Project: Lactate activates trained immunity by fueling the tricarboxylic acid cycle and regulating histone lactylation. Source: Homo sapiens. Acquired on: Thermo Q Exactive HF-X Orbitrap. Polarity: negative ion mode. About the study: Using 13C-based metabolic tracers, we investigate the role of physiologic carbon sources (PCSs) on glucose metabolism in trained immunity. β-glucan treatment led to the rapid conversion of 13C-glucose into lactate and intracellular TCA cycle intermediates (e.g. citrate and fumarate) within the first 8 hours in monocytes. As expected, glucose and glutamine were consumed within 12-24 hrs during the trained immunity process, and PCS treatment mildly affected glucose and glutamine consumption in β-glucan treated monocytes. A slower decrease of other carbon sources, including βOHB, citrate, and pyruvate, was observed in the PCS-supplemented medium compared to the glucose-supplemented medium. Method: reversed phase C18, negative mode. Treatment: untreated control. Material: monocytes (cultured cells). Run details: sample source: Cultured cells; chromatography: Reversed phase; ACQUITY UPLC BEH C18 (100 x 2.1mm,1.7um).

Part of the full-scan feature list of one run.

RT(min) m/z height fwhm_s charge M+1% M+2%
10.62 744.498 9.9e3 9 - - -
10.62 850.936 7.3e3 7 - - -
10.62 671.471 6.7e3 7 - - -
10.62 808.500 4.3e3 4 - - -
10.63 900.567 2.1e4 10 - - -
10.63 729.182 1.3e4 4 - - -
10.63 730.185 1.0e4 4 - - -
10.63 714.440 3.4e3 6 - - -
10.64 669.581 1.5e4 4 1 49 -
10.64 792.526 1.5e4 7 - - -
10.64 755.477 3.6e3 4 - - -
10.65 845.507 6.8e3 10 - - -
10.65 845.583 4.4e3 5 - - -
10.66 901.569 1.4e4 22 - - -
10.66 783.542 1.0e4 6 - - -
10.66 840.512 9.9e3 11 1 45 -
10.66 779.474 7.3e3 5 - - -
10.66 815.531 6.5e3 7 - - -
10.66 867.528 6.4e3 10 - - -
10.66 787.499 5.9e3 10 - - -
10.67 719.539 1.6e4 8 - - -
10.67 834.581 1.5e4 11 - - -
10.67 720.450 1.5e4 4 1 43 -
10.67 790.591 1.1e4 14 - - -
10.67 776.528 1.1e4 13 - - -
10.67 832.556 9.8e3 15 1 71 -
10.67 756.451 9.1e3 11 - - -
10.67 900.594 6.7e3 4 - - -
10.67 896.605 5.6e3 6 - - -
10.67 813.481 5.6e3 11 - - -
10.68 792.489 2.7e4 9 1 32 -
10.68 736.533 1.4e4 15 1 70 -
10.68 854.481 1.1e4 5 - - -
10.68 652.401 9.2e3 4 - - -
10.68 700.423 5.4e3 4 - - -
10.68 874.509 4.6e3 3 - - -
10.69 743.491 1.9e4 10 - - -
10.69 848.534 8.6e3 3 - - -
10.69 996.495 8.2e3 13 - - -
10.69 851.425 7.6e3 6 - - -
10.70 654.417 1.6e4 4 - - -
10.70 782.504 6.7e3 11 - - -
10.71 777.499 3.0e4 4 - - -
10.71 819.506 2.7e4 7 - - -
10.71 807.543 1.9e4 8 - - -
10.71 835.501 1.7e4 6 - - -
10.71 816.488 1.3e4 8 1 61 -
10.71 880.503 6.8e3 9 - - -
10.71 682.413 6.6e3 11 - - -
10.71 766.472 5.1e3 9 - - -
10.71 656.397 3.7e3 6 - - -
10.72 803.512 2.4e4 8 - - -
10.72 845.541 1.0e4 11 1 67 -
10.72 665.557 9.0e3 4 - - -
10.72 777.534 6.3e3 11 - - -
10.72 752.556 6.3e3 7 - - -
10.73 718.544 1.8e4 7 1 40 -
10.73 775.535 7.8e3 8 - - -
10.73 878.525 5.4e3 6 - - -
10.73 832.537 5.1e3 9 - - -
10.73 678.529 3.5e3 7 - - -
10.75 841.543 2.7e4 18 - - -
10.75 644.397 1.8e4 5 1 35 -
10.75 887.520 1.7e4 5 - - -
10.75 891.527 1.3e4 9 - - -
10.75 908.541 1.1e4 5 - - -
10.75 875.554 7.3e3 10 - - -
10.75 912.572 6.8e3 4 - - -
10.76 921.493 2.5e4 13 1 51 -
10.76 802.509 2.2e4 14 - - -
10.76 899.552 2.0e4 20 - - -
10.76 902.526 1.8e4 8 1 37 -
10.76 885.391 1.7e4 7 - - -
10.76 904.538 1.5e4 7 - - -
10.76 770.469 1.4e4 5 1 45 -
10.76 885.720 1.1e4 4 - - -
10.76 878.670 1.1e4 14 - - -
10.76 650.368 7.5e3 3 - - -
10.76 843.604 7.4e3 15 - - -
10.76 708.558 7.3e3 14 - - -
10.76 872.491 6.6e3 11 - - -
10.76 695.544 3.6e3 8 - - -
10.77 885.649 2.0e4 4 - - -
10.77 956.554 2.0e4 11 - - -
10.77 885.402 1.9e4 4 - - -
10.77 870.592 1.4e4 22 1 37 -
10.77 925.569 1.1e4 7 - - -
10.77 924.501 9.8e3 7 - - -
10.77 914.544 8.3e3 15 - - -
10.77 887.354 8.0e3 5 - - -
10.77 826.528 5.7e3 8 - - -
10.77 722.503 5.7e3 6 - - -
10.78 883.561 2.0e4 13 - - -
10.78 732.450 1.8e4 6 1 39 -
10.78 772.484 9.0e3 5 - - -
10.78 943.581 8.6e3 8 - - -
10.78 679.575 8.0e3 3 - - -
10.78 983.524 7.9e3 3 - - -
10.78 970.520 4.4e3 5 - - -
10.80 869.607 9.6e3 13 - - -
10.80 958.572 6.4e3 9 - - -
10.80 807.631 4.8e3 3 - - -
10.82 775.481 1.7e4 8 - - -
10.82 885.086 9.5e3 12 - - -
10.82 719.518 7.6e3 24 - - -
10.84 837.497 2.6e4 8 - - -
10.84 687.502 2.4e4 4 - - -
10.84 801.497 2.2e4 7 - - -
10.84 881.523 2.2e4 7 - - -
10.84 699.502 1.7e4 7 - - -
10.84 923.551 1.6e4 12 - - -
10.84 883.761 1.5e4 7 - - -
10.84 757.520 1.4e4 10 - - -
10.84 864.580 1.3e4 10 1 63 -
10.84 784.517 8.0e3 8 - - -
10.84 941.788 7.6e3 11 - - -
10.84 916.560 6.8e3 15 - - -
10.87 879.319 3.1e4 6 - - -
10.87 795.524 3.0e4 9 - - -
10.87 705.503 2.8e4 10 1 59 -
10.87 796.549 2.7e4 8 - - -
10.87 866.561 2.7e4 6 1 59 -
10.87 798.498 2.7e4 7 1 34 -
10.87 802.545 2.6e4 8 - - -
10.87 817.564 2.6e4 9 - - -
10.87 858.555 2.6e4 7 1 31 -
10.87 816.560 2.4e4 7 - - -
10.87 781.491 2.4e4 5 - - -
10.87 929.806 2.3e4 6 - - -
10.87 942.578 2.3e4 12 - - -
10.87 641.379 2.3e4 7 - - -
10.87 861.590 2.3e4 5 1 76 -
10.87 874.529 2.2e4 7 - - -
10.87 660.553 2.2e4 8 - - -
10.87 863.608 2.2e4 10 - - -
10.87 809.484 2.1e4 8 - - -
10.87 896.532 2.1e4 9 - - -
10.87 859.522 2.0e4 9 1 62 -
10.87 824.476 2.0e4 8 - - -
10.87 751.510 2.0e4 16 - - -
10.87 822.497 2.0e4 7 - - -
10.87 864.510 1.9e4 11 - - -
10.87 880.540 1.9e4 12 - - -
10.87 843.545 1.9e4 4 - - -
10.87 795.559 1.9e4 12 - - -
10.87 779.513 1.9e4 6 - - -
10.87 881.546 1.8e4 10 - - -
10.87 902.558 1.8e4 5 - - -
10.87 794.537 1.8e4 6 - - -
10.87 893.888 1.8e4 10 - - -
10.87 714.513 1.7e4 7 - - -
10.87 840.509 1.6e4 9 - - -
10.87 818.536 1.6e4 9 - - -
10.87 743.490 1.5e4 7 - - -
10.87 903.601 1.2e4 7 1 86 -
10.89 780.487 2.2e4 8 - - -
10.89 892.540 2.1e4 13 3 184 -
10.89 915.528 2.0e4 10 1 50 -
10.89 848.515 1.9e4 10 - - -
10.89 842.524 1.5e4 17 - - -
10.89 832.515 1.5e4 22 - - -
10.89 950.579 1.4e4 11 - - -
10.89 833.502 1.1e4 19 - - -
10.92 926.598 1.4e4 8 - - -
10.92 870.556 1.0e4 18 - - -
10.92 872.493 8.8e3 8 - - -
10.95 945.495 2.2e4 9 - - -
10.95 670.412 2.1e4 10 - - -
10.95 822.570 2.0e4 16 - - -
10.95 914.582 1.7e4 7 - - -
10.95 963.546 1.3e4 14 - - -
10.97 778.510 2.1e4 13 - - -
10.97 819.524 2.1e4 6 - - -
10.97 783.488 1.1e4 6 - - -
10.97 831.526 1.0e4 13 - - -
10.98 893.545 2.8e4 9 - - -
10.98 816.538 2.6e4 18 1 49 -
10.98 802.509 2.5e4 5 - - -
10.98 830.479 2.5e4 6 1 47 -
10.98 804.523 2.5e4 24 - - -
10.98 746.488 2.2e4 14 1 30 -
10.98 907.538 2.0e4 15 1 62 -
10.98 738.475 1.8e4 6 1 52 -
10.98 835.500 1.5e4 12 - - -
10.98 824.527 1.2e4 10 - - -
10.98 993.493 1.1e4 5 - - -
10.98 924.592 9.1e3 6 - - -
10.98 820.045 8.5e3 6 - - -
10.98 927.601 8.5e3 6 1 46 -
10.98 762.479 8.2e3 11 - - -
10.98 794.677 7.7e3 5 - - -
10.98 869.543 7.6e3 8 - - -
10.98 834.178 4.2e3 5 - - -
10.98 656.324 4.0e3 4 - - -
11.00 834.554 2.4e4 12 1 52 -
11.00 789.489 2.3e4 15 - - -
11.00 962.541 2.2e4 17 - - -
11.00 789.576 2.1e4 7 - - -
11.00 832.553 1.5e4 13 1 55 -
11.00 823.573 1.4e4 13 - - -
